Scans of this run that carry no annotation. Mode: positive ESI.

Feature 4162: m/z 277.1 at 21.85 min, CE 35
221.1:100

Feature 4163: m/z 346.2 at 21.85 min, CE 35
118.1:3 130.1:12 132.1:15 146.2:3 159.1:46 169.2:3 170.2:2 182.2:2 185.1:26 186.4:2 187.1:22 188.1:38 195.1:3 199.2:3 205.2:22 231.1:68 241.1:23 242.3:14 245.2:2 259.2:100 269.2:3 270.1:3 287.1:10 300.2:5

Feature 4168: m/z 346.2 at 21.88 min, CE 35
130.1:11 132.1:15 144.2:3 146.2:3 159.1:47 170.1:3 185.1:28 187.1:24 188.2:38 195.2:3 199.2:3 205.1:17 231.1:62 241.1:29 242.2:14 243.2:2 245.2:2 259.2:100 269.2:2 270.2:2 287.2:9 300.3:7

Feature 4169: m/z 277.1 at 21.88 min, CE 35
221.0:100

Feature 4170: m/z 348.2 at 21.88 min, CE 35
130.3:8 131.1:20 132.4:17 133.1:19 144.0:16 159.1:11 160.1:47 161.2:52 170.2:7 185.0:7 186.1:25 187.2:32 188.2:51 189.2:72 197.1:10 200.3:7 205.1:7 206.1:15 207.1:21 231.0:15 232.1:66 233.2:67 242.1:37 243.2:36 259.3:20 260.2:92 261.1:100 288.2:13

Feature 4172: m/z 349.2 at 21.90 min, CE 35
131.1:15 132.1:5 133.2:24 160.2:14 161.1:59 162.2:7 171.2:7 185.9:8 187.1:39 188.1:14 189.1:76 190.1:8 197.0:5 201.1:4 207.2:20 215.1:5 232.3:23 233.1:58 234.2:10 242.2:7 243.1:40 244.3:9 260.2:21 261.2:100 262.2:13 288.3:7 289.3:8 290.1:4

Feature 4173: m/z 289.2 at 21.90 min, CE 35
87.2:45 97.1:2 113.2:4 123.1:2 127.1:10 131.1:27 133.1:66 141.2:11 149.1:6 183.1:41 185.2:17 201.2:74 203.1:2 229.1:21 243.3:100 253.2:7 271.2:73

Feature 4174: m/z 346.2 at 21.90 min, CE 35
110.1:3 130.0:13 132.1:18 146.1:3 159.1:53 169.1:2 170.1:3 185.1:28 186.2:3 187.1:25 188.2:40 195.1:5 196.1:2 199.2:6 205.1:21 213.3:3 215.3:2 231.1:79 241.2:31 242.2:17 245.3:3 259.2:100 260.3:3 269.3:5 270.1:3 287.1:12 300.2:7 328.2:3

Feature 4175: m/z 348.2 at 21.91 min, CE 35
130.1:9 131.1:18 132.2:15 133.1:23 144.1:13 159.1:17 160.1:50 161.1:41 185.2:9 186.2:24 187.1:33 188.1:49 189.2:90 205.2:10 206.1:21 207.1:19 231.1:15 232.1:71 233.2:72 242.2:39 243.2:45 259.3:16 260.2:100 261.2:90 271.1:10 288.1:15 289.3:8 302.2:10

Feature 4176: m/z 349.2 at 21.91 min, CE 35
119.1:3 131.0:14 132.1:3 133.1:18 134.2:3 147.1:4 161.1:55 162.2:12 171.1:6 187.1:28 188.2:8 189.1:65 190.2:16 197.0:5 201.2:5 207.0:17 208.2:5 233.1:74 234.2:22 243.1:45 244.2:15 261.1:100 262.2:39 271.1:6 272.2:3 289.0:13 290.2:5 303.2:5

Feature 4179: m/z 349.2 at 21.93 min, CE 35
111.1:3 119.1:3 131.2:13 133.1:14 161.0:46 169.0:2 171.2:5 186.5:3 187.2:24 188.1:3 189.2:58 197.0:3 199.1:3 201.1:4 205.3:3 207.0:20 215.0:3 233.1:66 243.3:43 244.2:3 247.2:3 261.1:100 262.2:3 271.0:8 288.2:6 289.2:9 303.3:5 326.1:2

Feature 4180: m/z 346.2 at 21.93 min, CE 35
118.1:3 130.0:13 132.1:20 146.0:3 159.1:53 169.1:2 170.2:4 182.1:2 185.1:27 187.2:29 188.1:34 195.1:3 199.2:4 205.1:19 215.3:3 231.2:68 241.2:29 242.3:13 259.1:100 260.2:3 269.3:2 270.3:3 287.2:10 300.3:5 337.0:4 337.7:2

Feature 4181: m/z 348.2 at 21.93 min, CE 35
130.0:13 131.0:19 132.1:19 133.2:27 144.1:32 159.2:17 160.2:56 161.1:58 171.1:8 186.1:34 187.2:43 188.1:54 189.1:89 197.2:8 206.2:17 207.1:18 231.2:15 232.2:71 233.2:69 241.3:9 242.2:36 243.2:56 259.4:24 260.2:92 261.2:100 288.2:19 289.2:12 302.3:9

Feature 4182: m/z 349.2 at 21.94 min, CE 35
131.2:14 132.0:5 133.1:25 134.2:8 147.1:4 161.1:66 162.1:20 171.0:7 187.1:37 188.1:17 189.1:68 190.1:33 197.1:6 201.2:8 207.1:19 208.2:8 233.1:71 234.2:34 243.2:40 244.2:26 261.1:100 262.1:76 271.2:9 288.9:21 290.1:9 303.2:4 304.2:4 326.9:7

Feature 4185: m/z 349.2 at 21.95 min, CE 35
119.1:3 131.1:12 133.2:17 161.1:58 169.1:4 171.2:5 183.2:3 187.1:32 188.1:2 189.1:70 197.1:3 201.1:6 207.2:18 215.2:3 217.1:3 225.2:5 233.0:80 243.1:52 247.1:4 261.1:100 262.2:5 271.1:7 288.3:9 289.2:11 303.2:8 326.3:3 331.2:4 340.2:3

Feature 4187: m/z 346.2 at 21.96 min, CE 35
110.1:3 118.1:3 130.0:14 132.1:17 146.0:3 159.0:57 169.0:3 182.0:3 185.1:25 186.5:3 187.2:20 188.1:33 195.0:3 199.2:5 205.1:17 213.1:3 214.1:4 215.2:4 231.1:65 241.1:25 242.2:13 259.2:100 269.2:3 287.3:8 300.3:5 328.1:9 331.1:3 337.1:5

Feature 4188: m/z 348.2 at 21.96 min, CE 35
131.2:21 132.1:12 133.1:20 144.1:42 159.3:10 160.2:44 161.1:44 186.3:29 187.1:32 188.1:40 189.2:71 206.2:19 207.1:25 215.0:13 216.1:19 231.2:16 232.1:61 233.2:63 242.1:27 243.2:52 259.1:16 260.2:84 261.2:100 271.3:12 288.1:13 289.2:9 302.2:13 330.2:12

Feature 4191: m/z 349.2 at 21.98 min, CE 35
131.1:14 133.1:21 145.1:4 147.1:4 161.1:61 171.1:7 183.2:3 187.2:31 189.0:76 197.2:4 201.2:6 207.1:21 215.0:4 225.2:3 233.0:78 242.5:4 243.1:43 260.6:14 261.2:100 262.1:4 271.1:8 288.2:15 289.1:16 303.2:7 304.4:3 326.1:5 331.1:9 339.8:5

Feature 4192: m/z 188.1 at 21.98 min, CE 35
170.1:100

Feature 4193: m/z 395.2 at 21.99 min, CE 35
129.1:26 147.0:70 231.0:5 249.0:9 309.1:2 333.1:2 348.2:4 349.2:3 351.2:4 358.6:3 359.3:5 363.2:3 364.2:2 376.9:100 385.8:25

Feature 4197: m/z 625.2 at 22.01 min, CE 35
487.3:7 562.5:3 563.3:17 581.1:2 607.1:100

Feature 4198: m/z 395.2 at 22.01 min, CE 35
129.0:37 147.0:100 231.1:4 249.0:10 333.2:2 341.0:2 348.0:5 349.3:4 351.2:4 359.0:6 364.4:3 376.2:16 377.0:89 381.0:2 385.5:16 386.2:14

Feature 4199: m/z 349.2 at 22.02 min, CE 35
119.0:3 131.1:8 133.1:16 144.0:3 145.2:3 161.1:47 171.1:7 183.2:4 187.1:25 188.1:3 189.1:53 197.0:5 201.1:4 207.0:18 217.1:3 233.1:71 243.2:38 249.0:3 261.0:100 262.1:6 271.2:4 288.3:42 289.3:14 303.3:6 304.4:6 326.1:10 331.1:10 340.1:7

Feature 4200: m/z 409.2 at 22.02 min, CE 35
125.1:5 127.0:4 143.1:16 160.9:50 175.1:5 187.0:6 188.1:4 189.2:7 205.1:4 206.1:5 207.2:7 213.0:10 233.1:4 235.1:4 261.2:6 277.3:5 279.3:8 335.1:5 363.2:13 364.2:4 365.2:9 373.1:24 381.3:5 386.3:4 390.5:24 391.2:100 392.0:6 400.1:36

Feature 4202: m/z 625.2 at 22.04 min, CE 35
487.2:3 562.4:4 563.3:17 564.3:5 605.4:6 606.4:26 607.2:100 608.3:26

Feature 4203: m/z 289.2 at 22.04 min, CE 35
87.0:46 97.1:3 113.0:2 127.1:10 131.1:27 132.5:4 133.2:71 141.0:5 149.1:2 159.0:2 183.2:58 184.6:3 185.2:9 201.1:85 211.0:3 229.3:23 242.7:13 243.3:100 253.2:4 271.1:89

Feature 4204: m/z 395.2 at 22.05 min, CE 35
129.0:36 146.5:13 147.1:100 231.1:5 249.0:10 333.2:3 341.0:3 348.2:4 351.2:2 358.8:9 364.3:2 376.3:22 377.1:71 386.0:33

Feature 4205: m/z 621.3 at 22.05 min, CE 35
466.3:3 484.2:6 559.3:22 603.2:100

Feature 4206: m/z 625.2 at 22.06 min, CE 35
488.2:4 563.6:3 564.2:18 608.2:100

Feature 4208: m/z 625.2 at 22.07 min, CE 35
487.3:3 562.5:3 563.3:15 564.3:5 605.4:6 606.4:24 607.2:100 608.3:26

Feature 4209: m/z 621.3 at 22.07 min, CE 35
466.2:3 484.1:4 559.3:22 603.2:100

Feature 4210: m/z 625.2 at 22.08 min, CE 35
488.3:3 564.2:19 608.2:100

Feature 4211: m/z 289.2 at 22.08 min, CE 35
87.1:60 113.2:2 127.1:9 131.2:28 133.1:76 141.1:7 171.3:2 173.1:2 183.1:46 185.1:12 201.1:88 211.4:2 229.1:24 243.2:100 253.2:7 271.1:94 280.2:3

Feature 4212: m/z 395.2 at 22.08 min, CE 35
129.1:23 147.0:85 231.0:10 248.9:14 333.2:2 341.0:3 358.2:2 359.1:10 376.9:100 386.2:14

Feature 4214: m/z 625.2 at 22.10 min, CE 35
487.2:3 562.5:4 563.3:16 564.4:5 605.4:6 606.4:24 607.2:100 608.2:25

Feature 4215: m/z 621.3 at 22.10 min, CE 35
484.3:3 559.3:20 603.3:100

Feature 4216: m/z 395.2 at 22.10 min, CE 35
127.1:2 129.1:15 146.9:53 231.0:12 248.5:3 249.1:13 333.1:3 341.0:4 359.0:7 376.9:100 386.0:5

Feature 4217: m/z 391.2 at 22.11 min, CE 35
125.0:3 127.1:4 143.1:14 149.1:19 166.9:3 187.0:2 213.0:4 231.1:51 249.1:2 251.0:4 253.1:2 260.5:5 268.9:2 279.1:5 301.1:3 345.2:4 355.1:10 372.2:14 373.0:100 377.4:3 381.5:10 382.3:15

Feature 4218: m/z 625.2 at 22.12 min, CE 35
488.3:4 564.2:23 608.2:100

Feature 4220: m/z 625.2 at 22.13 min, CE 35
469.3:2 487.2:4 562.6:4 563.3:18 564.3:6 605.2:7 606.4:30 607.2:100 608.2:27

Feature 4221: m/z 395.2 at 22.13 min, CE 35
127.0:2 129.1:10 147.0:41 231.0:15 249.0:20 333.2:3 341.0:5 358.9:10 376.2:12 376.9:100

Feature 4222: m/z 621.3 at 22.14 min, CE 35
466.3:2 484.3:5 559.3:22 603.2:100

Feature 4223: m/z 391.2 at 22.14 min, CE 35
125.1:2 127.0:3 143.0:13 149.1:13 167.1:3 213.0:3 231.1:58 251.1:2 279.1:5 354.5:3 355.2:11 372.1:9 373.0:100 382.0:10

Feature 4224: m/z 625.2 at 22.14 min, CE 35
470.2:2 487.3:2 488.2:5 564.2:24 608.2:100

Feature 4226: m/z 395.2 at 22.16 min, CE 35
127.0:2 129.1:10 147.1:44 230.9:14 248.9:20 333.2:3 340.9:6 359.0:10 376.8:100

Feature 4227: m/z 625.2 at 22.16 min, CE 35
487.3:6 562.4:3 563.4:24 606.3:11 607.2:100

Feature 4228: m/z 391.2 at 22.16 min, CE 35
127.1:11 143.1:41 149.0:21 217.0:8 220.1:11 229.5:8 231.0:26 251.3:10 256.9:7 259.5:11 260.2:7 261.5:15 268.7:8 269.4:8 276.9:13 279.1:10 309.1:8 345.2:31 347.4:12 354.1:8 359.6:13 361.8:9 371.8:14 372.5:22 373.2:100 374.5:12 382.2:38 391.2:8

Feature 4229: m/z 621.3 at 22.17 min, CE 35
466.2:2 484.2:5 559.3:22 603.2:100

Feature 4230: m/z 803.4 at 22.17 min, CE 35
249.4:5 427.3:8 459.5:6 525.6:6 565.4:8 577.5:6 583.3:8 623.0:5 635.1:11 636.9:5 639.2:11 640.5:5 641.2:19 665.4:11 669.6:6 739.5:6 741.4:5 757.0:10 759.4:33 767.1:6 771.2:7 772.3:7 775.3:5 780.7:5 785.3:100 786.3:6 790.0:12 794.5:11

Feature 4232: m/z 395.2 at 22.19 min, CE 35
129.1:14 147.0:69 231.0:17 248.9:23 333.2:4 341.0:5 359.1:9 376.3:18 376.9:100

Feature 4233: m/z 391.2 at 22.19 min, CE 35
127.1:7 143.2:4 149.1:11 163.0:6 166.9:5 169.2:5 191.3:26 211.2:16 216.1:7 231.1:37 243.3:8 253.1:4 259.6:7 261.2:14 269.3:5 271.6:8 281.5:5 285.0:16 313.1:3 322.4:15 329.7:6 345.1:30 347.2:12 354.9:4 363.3:9 373.2:100 377.2:23 382.0:23

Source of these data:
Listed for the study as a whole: Physcomitrium patens, blank sample
MS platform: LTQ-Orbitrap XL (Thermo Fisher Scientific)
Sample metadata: strain: Gransden; organism: Physcomitrium patens; treatment: 15N treatment; tissue: gametophore
Title: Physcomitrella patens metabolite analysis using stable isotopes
